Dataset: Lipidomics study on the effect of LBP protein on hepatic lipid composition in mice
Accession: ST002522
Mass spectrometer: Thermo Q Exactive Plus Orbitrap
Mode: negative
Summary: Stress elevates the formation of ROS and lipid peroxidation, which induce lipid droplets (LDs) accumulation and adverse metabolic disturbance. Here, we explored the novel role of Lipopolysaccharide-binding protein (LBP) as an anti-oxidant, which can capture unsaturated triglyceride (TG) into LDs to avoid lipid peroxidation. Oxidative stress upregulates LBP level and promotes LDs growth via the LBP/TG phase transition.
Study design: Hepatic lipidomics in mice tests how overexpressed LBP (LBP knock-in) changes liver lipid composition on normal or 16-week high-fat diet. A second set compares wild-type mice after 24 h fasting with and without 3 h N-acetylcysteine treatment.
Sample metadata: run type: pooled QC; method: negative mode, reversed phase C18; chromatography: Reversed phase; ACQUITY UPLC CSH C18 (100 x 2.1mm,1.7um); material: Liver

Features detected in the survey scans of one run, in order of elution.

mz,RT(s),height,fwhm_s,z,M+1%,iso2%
757.6157,716,1.9e5,7,-,-,-
875.6008,716,1.7e5,8,1,61,-
204.4098,716,1.5e5,7,-,-,-
1089.5893,716,1.4e5,11,1,55,-
963.5683,716,1.3e5,7,-,-,-
1015.5851,716,1.2e5,7,1,79,-
1006.5305,716,1.0e5,7,-,-,-
943.5862,716,9.5e4,7,-,-,-
1031.5553,716,8.2e4,6,1,48,-
914.5460,718,5.5e5,8,1,54,21
982.5334,718,2.8e5,7,1,59,-
1219.7978,718,2.4e5,7,1,78,-
836.5309,718,2.1e5,10,1,40,-
732.5500,718,1.3e5,8,-,-,-
640.5304,718,1.1e5,6,-,-,-
924.4971,718,1.1e5,7,-,-,-
904.5166,718,8.2e4,6,-,-,-
890.6342,719,3.9e5,6,-,-,-
860.5945,719,2.8e5,7,1,55,-
928.5813,719,1.4e5,4,-,-,-
1050.5196,719,1.1e5,7,-,-,-
729.5482,719,9.1e4,6,1,44,-
204.9550,719,8.4e4,56,-,-,-
770.4921,721,5.5e5,8,1,47,-
752.5559,721,4.1e5,7,1,46,-
872.6339,721,2.0e5,11,-,-,-
306.9353,721,1.2e5,43,-,-,-
602.5256,722,6.1e5,7,1,38,40
629.5445,722,2.8e5,7,1,42,-
894.6578,722,2.3e5,7,1,44,-
609.5545,722,2.1e5,8,1,33,-
691.4609,722,2.0e5,7,-,-,-
847.6540,722,1.1e5,8,1,54,-
1193.7832,723,5.3e5,7,1,75,31
979.6307,723,2.7e5,8,-,-,-
755.5641,723,2.0e5,10,1,63,-
1261.7688,723,8.7e4,6,-,-,-
1209.7253,725,5.8e5,10,1,71,32
818.6229,725,5.5e5,6,1,56,15
912.6464,725,3.5e5,7,-,-,-
888.6737,725,3.2e5,7,1,51,-
1277.7117,725,2.6e5,10,1,58,26
1178.7732,725,2.6e5,7,1,81,-
802.5569,725,2.3e5,21,-,-,-
960.6662,725,1.3e5,7,-,-,-
247.8080,725,1.3e5,20,-,-,-
878.6441,725,1.1e5,6,-,-,-
1345.7002,725,9.1e4,10,1,68,-
868.6397,726,7.3e5,7,1,55,19
936.6245,726,1.5e5,6,-,-,-
919.6230,726,9.1e4,6,-,-,-
848.5749,728,4.9e5,7,1,48,-
872.5731,728,3.7e5,8,1,52,17
916.5628,728,1.8e5,7,-,-,-
940.5593,728,1.6e5,14,1,52,-
744.4764,728,1.5e5,8,-,-,-
672.5672,728,1.4e5,8,-,-,-
712.5621,728,1.3e5,7,-,-,-
984.5496,728,1.1e5,10,-,-,-
738.4856,729,6.9e5,7,1,44,-
682.5957,729,3.9e5,8,1,39,-
764.5014,729,3.3e5,7,1,44,-
646.5516,729,2.9e5,7,1,49,40
820.5833,729,2.8e5,7,1,48,-
872.6344,729,2.4e5,7,-,-,-
673.5699,729,1.9e5,7,1,41,-
333.1331,729,1.6e5,55,-,-,-
1496.9124,729,1.4e5,7,1,85,48
762.5979,729,1.3e5,7,-,-,-
1484.9110,729,8.4e4,6,-,-,-
656.5804,730,7.8e5,7,1,43,-
640.5411,730,6.3e5,6,-,-,-
934.6502,730,3.7e5,7,1,54,-
1152.7567,730,2.7e5,7,1,64,-
667.5599,730,2.6e5,6,-,-,-
254.9151,730,1.5e5,22,-,-,-
299.9170,730,1.5e5,55,-,-,-
362.9385,730,1.3e5,24,-,-,-
802.6363,730,1.2e5,6,-,-,-
435.8912,730,1.0e5,22,-,-,-
402.8823,730,1.0e5,25,-,-,-
746.4875,730,8.1e4,13,-,-,-
641.5443,732,7.0e5,7,1,42,-
316.9457,732,6.2e5,24,-,-,-
248.9588,732,5.8e5,25,-,-,-
384.9329,732,4.5e5,22,1,7,-
378.9159,732,4.3e5,22,-,-,-
452.9200,732,4.0e5,21,-,-,-
1213.7599,732,4.0e5,10,1,61,36
242.9417,732,3.7e5,26,-,-,-
310.9289,732,3.1e5,25,-,-,-
864.5714,732,3.0e5,7,1,54,-
446.9030,732,2.7e5,22,-,-,-
520.9070,732,2.2e5,22,-,-,-
462.8755,732,2.2e5,21,-,-,-
367.9040,732,2.0e5,37,-,-,-
788.6134,732,1.9e5,8,1,45,-
514.8900,732,1.9e5,22,-,-,-
588.8947,732,1.6e5,21,-,-,-
210.9478,732,1.6e5,44,-,-,-
530.8626,732,1.4e5,21,-,-,-
582.8774,732,1.4e5,19,-,-,-
374.9042,732,1.2e5,22,-,-,-
598.8507,732,1.1e5,21,-,-,-
322.9019,732,1.1e5,19,-,-,-
1235.7412,732,1.1e5,13,1,72,-
294.9513,732,1.0e5,25,-,-,-
442.8916,732,9.6e4,19,-,-,-
304.9124,732,9.1e4,52,-,-,-
456.8584,732,8.9e4,24,-,-,-
394.8881,733,6.2e5,25,-,-,-
758.5667,733,6.1e5,11,1,47,11
702.5411,733,2.9e5,8,1,61,-
692.5402,733,1.4e5,8,-,-,-
306.9171,733,1.4e5,21,-,-,-
932.5604,733,1.2e5,7,1,58,-
384.8594,733,1.0e5,22,-,-,-
238.9300,733,8.7e4,21,-,-,-
524.8454,733,8.6e4,21,-,-,-
326.9012,734,2.5e5,42,-,-,-
890.5850,734,1.8e5,7,1,65,-
894.5430,734,8.1e4,31,-,-,-
822.5980,736,8.1e5,7,1,59,16
840.6528,736,7.1e5,7,1,58,17
922.5620,736,2.1e5,7,1,50,-
808.5818,736,2.0e5,7,1,53,-
612.5540,736,1.9e5,7,-,-,-
830.6254,736,1.8e5,6,-,-,-
211.8809,736,1.2e5,24,-,-,-
276.7974,736,1.1e5,22,-,-,-
908.6400,736,1.1e5,7,-,-,-
758.4915,737,9.4e5,7,1,40,-
914.5461,737,5.8e5,7,1,51,-
796.5433,737,4.6e5,8,1,47,-
920.6452,737,3.8e5,7,1,55,25
708.6109,737,3.6e5,10,1,41,-
940.6675,737,3.3e5,6,1,55,-
982.5326,737,2.8e5,7,1,58,-
954.5853,737,2.7e5,6,-,-,-
790.5171,737,2.7e5,6,-,-,-
864.5284,737,2.0e5,7,1,44,-
836.5310,737,1.5e5,8,-,-,-
698.5826,737,1.3e5,7,-,-,-
924.4997,737,1.1e5,8,-,-,-
976.5164,737,8.9e4,6,-,-,-
899.6426,739,7.3e5,6,-,-,-
666.5564,739,4.3e5,7,-,-,-
844.6383,739,3.8e5,6,1,45,-
896.5432,739,3.7e5,6,-,-,-
654.5647,739,1.2e5,8,1,42,-
928.6215,740,5.8e5,6,1,51,21
256.9532,740,4.6e5,46,-,-,-
914.6502,740,4.1e5,6,-,-,-
882.6240,740,4.0e5,6,-,-,-
996.6087,740,2.3e5,6,-,-,-
838.6341,740,1.9e5,4,-,-,-
1085.7108,740,1.4e5,6,-,-,-
1061.6317,741,6.0e5,7,1,54,-
704.5556,741,4.6e5,7,1,46,-
902.6066,741,3.5e5,6,1,53,-
565.5168,741,2.6e5,7,-,-,-
916.6272,741,2.6e5,19,1,60,-
1071.5860,741,2.2e5,6,-,-,-
983.6138,741,1.9e5,8,-,-,-
800.6580,741,1.7e5,6,-,-,-
493.2389,741,1.1e5,14,-,-,-
987.6277,743,7.0e5,7,1,53,15
1003.5998,743,6.6e5,7,1,45,24
1738.3286,743,5.4e5,6,1,100,62
909.6332,743,4.5e5,7,-,-,-
939.5762,743,4.3e5,7,1,47,-
941.6319,743,2.7e5,7,1,74,-
1055.6136,743,2.6e5,6,1,63,-
657.5077,743,2.4e5,6,-,-,-
1002.5951,743,2.3e5,7,-,-,-
377.2703,743,1.8e5,28,-,-,-
706.5953,743,1.0e5,7,-,-,-
527.3918,743,1.0e5,18,-,-,-
214.6682,744,7.1e5,8,-,-,-
214.4241,744,5.6e5,8,2,16,-
874.6594,744,3.8e5,7,1,59,-
858.5750,744,3.6e5,6,-,-,-
214.6748,744,3.1e5,7,-,-,-
936.6655,744,3.0e5,7,1,50,-
971.6514,744,2.1e5,7,1,86,-
733.5399,746,1.3e5,5,-,-,-
223.0264,747,8.7e5,5,-,-,-
313.0762,747,6.0e5,5,-,-,-
239.0577,747,6.0e5,5,-,-,-
689.5308,747,4.2e5,4,-,-,-
806.6022,747,2.2e5,5,-,-,-
221.1528,747,1.5e5,14,-,-,-
257.1739,747,1.2e5,56,-,-,-
307.0339,747,1.0e5,177,-,-,-
863.6801,748,9.3e5,7,1,57,18
683.5231,748,7.8e5,8,1,41,14
639.5172,748,7.5e5,7,1,34,-
726.6209,748,5.6e5,7,1,44,-
961.6113,748,5.2e5,10,1,47,18
846.5985,748,4.1e5,7,1,36,-
301.5419,748,3.4e5,5,-,-,-
682.5264,748,2.0e5,10,-,-,-
841.6549,748,1.3e5,7,-,-,-
764.5178,748,1.1e5,21,-,-,-
848.5712,748,1.0e5,8,-,-,-
691.5329,748,9.9e4,17,-,-,-
339.2515,748,9.8e4,19,-,-,-
202.0127,748,8.7e4,140,-,-,-
208.1644,750,8.7e5,7,-,-,-
207.9199,750,7.8e5,7,2,15,-
977.5833,750,6.2e5,10,1,53,25
910.6489,750,5.4e5,8,1,63,-
1686.2968,750,4.5e5,7,1,97,54
208.1707,750,4.2e5,7,-,-,-
913.5596,750,3.9e5,10,1,55,-
976.5778,750,2.7e5,8,-,-,-
227.1269,750,1.4e5,27,-,-,-
784.5808,750,1.3e5,8,-,-,-
224.9109,750,9.4e4,8,-,-,-
271.1169,750,9.3e4,19,-,-,-
215.1636,750,8.5e4,15,-,-,-
213.1477,750,8.2e4,14,-,-,-
700.6050,751,7.1e5,7,1,40,-
883.6169,751,4.4e5,10,1,50,-
870.6620,751,3.1e5,8,1,76,-
236.1035,751,2.1e5,15,-,-,-
945.6356,751,1.9e5,10,1,78,-
242.1743,751,1.3e5,55,-,-,-
1754.2810,751,1.1e5,7,-,-,-
327.2307,751,9.2e4,14,-,-,-
267.1947,751,8.3e4,56,-,-,-
665.5321,753,8.6e5,6,1,48,-
709.5395,753,6.8e5,8,1,56,13
1029.6012,753,1.8e5,11,1,61,-
790.5350,753,1.5e5,13,-,-,-
208.0631,753,1.3e5,11,-,-,-
883.6852,753,1.0e5,6,-,-,-
341.1065,753,9.0e4,32,-,-,-
655.5040,754,3.6e5,7,1,35,-
889.6130,754,3.6e5,11,1,58,40
830.5870,754,2.7e5,26,-,-,-
226.9641,754,1.6e5,62,-,-,-
708.5437,754,1.6e5,8,-,-,-
1045.5702,754,1.3e5,11,-,-,-
738.5031,754,1.3e5,15,-,-,-
973.5853,754,1.2e5,10,-,-,-
827.5589,754,9.7e4,22,-,-,-
241.0236,754,8.8e4,173,-,-,-
844.6470,755,8.9e5,7,1,48,15
638.5692,755,7.5e5,7,1,46,-
1035.6168,755,4.4e5,10,1,59,21
1103.6029,755,2.4e5,6,1,46,-
957.6014,755,1.6e5,7,1,60,-
402.8821,755,1.4e5,59,-,-,-
1207.7968,755,1.2e5,6,-,-,-
984.6144,755,1.0e5,7,-,-,-
361.1608,755,9.2e4,14,-,-,-
993.6454,757,7.3e5,7,1,52,17
912.6689,757,3.9e5,7,1,59,23
763.6051,757,3.7e5,7,1,56,-
987.6275,757,1.3e5,6,1,53,-
626.5698,757,1.3e5,7,-,-,-
1003.6008,757,1.2e5,7,-,-,-
1071.5876,757,1.1e5,6,-,-,-
939.5774,757,1.0e5,6,-,-,-
980.6544,757,9.8e4,6,-,-,-
1123.6028,757,8.9e4,7,-,-,-
1051.5968,757,8.8e4,7,1,71,-
1055.6163,757,8.7e4,6,-,-,-
1061.6326,758,3.2e5,7,1,57,-
769.6187,758,2.6e5,7,1,60,-
642.5469,758,2.0e5,8,1,43,-
1129.6192,758,1.7e5,6,1,63,-
230.9539,758,1.5e5,74,-,-,-
214.9982,758,1.1e5,18,-,-,-
1197.6049,758,8.6e4,8,-,-,-
404.8794,758,8.1e4,56,-,-,-
726.5508,759,2.0e5,6,1,59,-
394.8879,761,7.5e5,29,-,-,-
696.6110,761,3.0e5,7,1,44,-
876.6729,761,2.4e5,6,1,61,-
954.6372,761,2.2e5,8,1,49,-
824.5745,761,2.2e5,7,1,67,-
239.9011,761,2.1e5,17,-,-,-
778.5172,761,1.7e5,7,-,-,-
1022.6256,761,1.1e5,6,-,-,-
908.5560,762,6.9e5,8,1,58,-
976.5417,762,3.8e5,7,1,42,-
763.5029,762,3.2e5,7,1,48,-
814.5533,762,2.3e5,7,1,62,-
830.5406,762,1.9e5,7,1,32,-
1044.5285,762,1.7e5,6,-,-,-
700.5042,762,1.7e5,6,-,-,-
918.5109,762,1.2e5,6,-,-,-
970.5284,762,1.1e5,6,-,-,-
902.5418,762,1.1e5,7,-,-,-
456.8583,762,1.0e5,23,-,-,-
371.8984,762,8.3e4,15,-,-,-
848.6098,764,4.6e5,5,-,-,-
618.5794,764,4.1e5,5,1,39,-
683.5794,764,4.1e5,5,-,-,-
677.5605,764,3.6e5,4,-,-,-
866.5847,764,3.5e5,8,1,47,-
670.5951,764,3.1e5,7,1,48,-
703.5953,764,3.0e5,5,-,-,-
708.6110,764,2.9e5,7,1,43,-
743.6035,764,2.3e5,5,1,49,-
752.5019,764,2.0e5,5,-,-,-
934.5730,764,1.6e5,8,1,49,-
660.5661,764,1.1e5,7,-,-,-
388.8714,764,9.3e4,27,-,-,-
699.5084,764,8.2e4,7,-,-,-
384.9327,765,5.9e5,26,-,-,-
934.6610,765,5.2e5,7,1,58,21
378.9157,765,4.9e5,26,-,-,-
318.7349,765,4.8e5,22,-,-,-
452.9197,765,4.6e5,26,-,-,-
780.5874,765,4.4e5,8,1,53,-
520.9065,765,3.9e5,18,-,-,-
446.9028,765,3.2e5,26,-,-,-
527.4434,765,2.9e5,7,-,-,-
462.8753,765,2.2e5,24,-,-,-
1163.7435,765,2.2e5,10,1,45,-
362.9383,765,1.8e5,26,-,-,-
530.8625,765,1.8e5,15,-,-,-
588.8944,765,1.6e5,23,-,-,-
254.9149,765,1.6e5,24,-,-,-
686.5770,765,1.6e5,11,1,68,-
598.8501,765,1.4e5,12,-,-,-
374.9040,765,1.2e5,23,-,-,-
831.5876,765,1.2e5,10,-,-,-
582.8773,765,1.2e5,22,-,-,-
832.6056,765,9.1e4,31,-,-,-
524.8452,765,8.9e4,23,-,-,-
440.8854,765,8.2e4,26,-,-,-
592.5630,766,5.3e5,7,1,44,-
310.9288,766,3.6e5,27,-,-,-
651.5466,766,3.4e5,7,1,43,-
737.4864,766,2.6e5,5,1,32,-
672.4906,766,1.8e5,7,-,-,-
674.4874,766,1.8e5,5,1,54,-
727.4573,766,1.5e5,5,-,-,-
858.7174,766,9.8e4,5,-,-,-
656.8811,766,9.7e4,20,-,-,-
510.8777,766,8.5e4,22,-,-,-
436.8752,766,8.4e4,22,-,-,-
990.6431,768,6.5e5,7,1,56,16
871.6554,768,5.9e5,7,1,56,-
806.6030,768,3.1e5,7,1,61,-
677.5807,768,2.6e5,5,-,-,-
890.5830,768,2.4e5,5,1,64,-
808.6624,768,2.0e5,7,-,-,-
213.6670,768,1.6e5,7,-,-,-
1058.6299,768,1.6e5,5,-,-,-
789.6206,768,1.5e5,5,1,42,-
213.9180,768,1.0e5,5,-,-,-
927.6726,769,5.4e5,8,1,58,-
995.6604,769,3.0e5,7,1,34,-
1189.7585,769,2.0e5,29,1,79,35
912.6190,769,1.9e5,9,-,-,-
247.8078,769,1.3e5,22,-,-,-
808.5269,769,1.2e5,7,-,-,-
1063.6468,769,9.6e4,7,-,-,-
726.6209,770,4.5e5,8,1,56,-
644.5946,770,4.5e5,5,1,39,-
703.5762,770,4.2e5,5,-,-,-
734.6252,770,3.4e5,5,1,33,-
804.5731,770,2.8e5,27,1,75,-
301.5435,770,2.3e5,7,-,-,-
877.6964,770,2.1e5,5,-,-,-
716.5930,770,2.0e5,7,-,-,-
789.5164,770,1.9e5,8,1,64,-
732.6104,770,1.6e5,8,-,-,-
726.5193,770,1.4e5,7,-,-,-
874.6490,770,1.3e5,11,-,-,-
718.5942,770,1.0e5,8,-,-,-
729.6102,772,3.3e5,7,-,-,-
368.8870,772,1.1e5,22,-,-,-
970.5835,772,9.4e4,5,-,-,-
699.4741,772,8.3e4,23,-,-,-
782.6457,773,5.5e5,6,1,59,-
886.6093,773,4.4e5,6,1,48,43
207.1630,773,4.0e5,6,2,18,-
969.6440,773,2.9e5,8,1,50,-
880.6142,773,2.6e5,5,-,-,-
1032.6144,773,2.5e5,8,1,55,-
207.4139,773,2.2e5,6,-,-,-
928.5780,773,2.0e5,8,1,43,-
207.1691,773,1.9e5,6,-,-,-
867.6634,773,1.7e5,7,-,-,-
954.5952,773,1.7e5,9,1,71,-
841.6298,773,1.5e5,5,-,-,-
850.6506,773,1.4e5,5,-,-,-
950.5576,773,1.3e5,5,-,-,-
980.6065,773,1.2e5,9,-,-,-
996.5644,773,1.2e5,16,-,-,-
942.6317,773,1.2e5,7,-,-,-
929.6775,773,1.1e5,8,-,-,-
207.4199,773,1.0e5,5,-,-,-
901.6571,774,7.9e5,8,1,52,-
